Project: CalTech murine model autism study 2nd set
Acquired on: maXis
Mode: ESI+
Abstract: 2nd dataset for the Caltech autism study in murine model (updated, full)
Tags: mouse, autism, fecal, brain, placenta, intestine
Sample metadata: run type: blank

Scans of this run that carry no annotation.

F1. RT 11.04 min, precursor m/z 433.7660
Strong (10-100%): [184.075,86.095,217.046,239.096,361.165,257.089,172.999,385.209,322.823,331.807,238.083,187.021,359.186,378.734,415.730,191.023,385.720,411.223]

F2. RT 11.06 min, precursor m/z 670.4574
Strong (10-100%): [670.456,667.981]
Weak (0-10%): [117.091,668.483,136.061,373.929,87.043,334.664,613.530,370.803,385.277,548.559,81.033,415.155,604.610,618.603,550.224,551.972]

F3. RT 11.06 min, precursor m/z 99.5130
Strong (10-100%): [97.009,98.008,97.033]

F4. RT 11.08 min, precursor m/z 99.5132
Strong (10-100%): [97.011,88.005,89.972,98.007,97.119]

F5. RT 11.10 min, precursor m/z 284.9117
Strong (10-100%): [261.898,233.899,279.903,251.908,230.886,243.220,212.876,228.893,240.874,259.905,221.896,283.286,194.875,215.883,225.895,262.903,201.915,244.882]

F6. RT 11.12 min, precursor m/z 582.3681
Strong (10-100%): [582.366,87.046,579.891]
Weak (0-10%): [229.143,580.392,579.335,287.694,328.961,478.335,458.722,123.055,371.007,549.151,184.072,420.225,127.114,548.005,195.988]

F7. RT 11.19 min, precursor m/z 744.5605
Strong (10-100%): [603.534,184.073,744.559,604.538]
Weak (0-10%): [184.004,185.075,183.909,742.568,137.132,478.342,341.309,81.071,207.008,603.956,267.137,306.273,674.107,432.715]

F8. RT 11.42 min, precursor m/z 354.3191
Strong (10-100%): [331.307,332.301,313.290,331.268,310.342,334.182,107.055]
Weak (0-10%): [147.062,117.073,77.005,265.181,115.966,135.087,149.099,338.349,78.004,85.101,89.042]

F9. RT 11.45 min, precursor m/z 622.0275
Strong (10-100%): [622.027,87.047,539.976,331.945]
Weak (0-10%): [455.983,175.147,168.006,476.002,558.023,620.371,537.751,305.934,618.926,619.396,414.464,115.963,185.947,204.971]

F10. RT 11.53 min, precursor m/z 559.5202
Strong (10-100%): [559.520]
Weak (0-10%): [557.379,206.141,556.653,210.003,184.070,316.195,327.195,470.299,353.232,556.909,536.366,341.962,543.367,269.134,123.052,184.045,278.813]

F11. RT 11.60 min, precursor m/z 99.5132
Strong (10-100%): [97.009,98.009,97.093]

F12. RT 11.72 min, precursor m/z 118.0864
Strong (10-100%): [118.086]
Weak (0-10%): [94.942]

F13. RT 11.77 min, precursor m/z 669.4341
Strong (10-100%): [669.431,667.457,666.957]
Weak (0-10%): [666.771,667.151,667.108,646.427,81.031,87.044,229.141,485.320,204.129,316.204,644.599,667.812,200.128,646.922,203.130]

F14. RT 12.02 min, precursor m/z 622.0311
Strong (10-100%): [622.034,619.361,618.412,620.402,618.911]
Weak (0-10%): [413.980,398.208,309.954,620.359,539.994,618.948,250.909,476.007,395.978,101.091,248.979,325.898,293.967]

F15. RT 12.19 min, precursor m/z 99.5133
Strong (10-100%): [97.010,99.512,90.506,90.526,74.940]

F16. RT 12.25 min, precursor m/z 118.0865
Strong (10-100%): [118.086]
Weak (0-10%): [76.935]

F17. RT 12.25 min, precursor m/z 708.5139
Strong (10-100%): [708.509,495.268,663.452,551.330,439.202,664.454,607.392,706.151,705.468,184.074,496.269,552.339,706.494,87.045,608.394,706.462,328.077,705.800]

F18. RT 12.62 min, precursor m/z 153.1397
Strong (10-100%): [153.137,110.072]
Weak (0-10%): [133.942,133.987]

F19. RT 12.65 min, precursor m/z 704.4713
Strong (10-100%): [704.473,701.999,702.493,184.075]
Weak (0-10%): [700.782,701.504,158.128,233.182,157.125,117.093,663.453,469.309,702.417,667.945,682.437,652.445,355.075,516.841]

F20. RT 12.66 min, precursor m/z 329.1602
Strong (10-100%): [329.158,263.892,281.900,287.311,236.898,279.914,235.896,313.700,307.684,241.874,141.984,123.119,258.969,277.027,96.130,271.204,286.315,309.260]

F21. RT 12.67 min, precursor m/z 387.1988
Strong (10-100%): [387.199,385.256,385.298,341.185,340.361,154.983,297.106,163.901]
Weak (0-10%): [253.908,339.338,363.912,179.040]

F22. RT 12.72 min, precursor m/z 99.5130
Strong (10-100%): [97.010,88.004,98.010,97.061]
Weak (0-10%): [95.979,96.958]

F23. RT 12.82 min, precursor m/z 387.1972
Strong (10-100%): [387.201,385.262,385.221]
Weak (0-10%): [220.864,238.963,81.073,346.836,133.979,153.979,194.878,235.894,320.971,338.973,184.891,146.065,292.790,252.909,330.793]

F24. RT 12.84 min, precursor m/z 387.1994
Strong (10-100%): [387.201,385.260,350.088]
Weak (0-10%): [342.203,145.952,173.048,185.080,312.332,328.252,358.800,270.849,355.286,211.031,292.244,341.190,230.984,324.286,343.774]

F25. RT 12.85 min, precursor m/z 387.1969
Strong (10-100%): [387.197,385.255,341.197,354.704,385.210,217.093,316.733]
Weak (0-10%): [79.057,162.910,343.927,90.976,226.218,80.947,365.812,380.819,385.172,385.344,370.280]

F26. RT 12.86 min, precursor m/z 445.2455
Strong (10-100%): [445.245,443.334,354.734,399.240,197.947,92.057,215.935,429.092,241.029,162.906]
Weak (0-10%): [80.949,217.952,86.095,135.005,191.035,111.051,341.194,435.321]

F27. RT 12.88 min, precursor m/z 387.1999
Strong (10-100%): [387.200,385.259,341.195,385.294,283.151]
Weak (0-10%): [284.156,80.951,245.900,344.779,232.783,208.149,247.152,287.103,226.901,346.122,142.978,331.270,346.830]

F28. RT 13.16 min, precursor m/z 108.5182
Strong (10-100%): [108.518,86.505,95.510]
Weak (0-10%): [99.510]

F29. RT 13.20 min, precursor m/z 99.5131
Strong (10-100%): [97.011,88.005,98.008]
Weak (0-10%): [92.949,89.003,83.999,90.003,91.916]

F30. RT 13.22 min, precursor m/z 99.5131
Strong (10-100%): [97.010,88.005]
Weak (0-10%): [78.998,98.002,89.004,92.950,79.996,74.938,87.918,84.001]
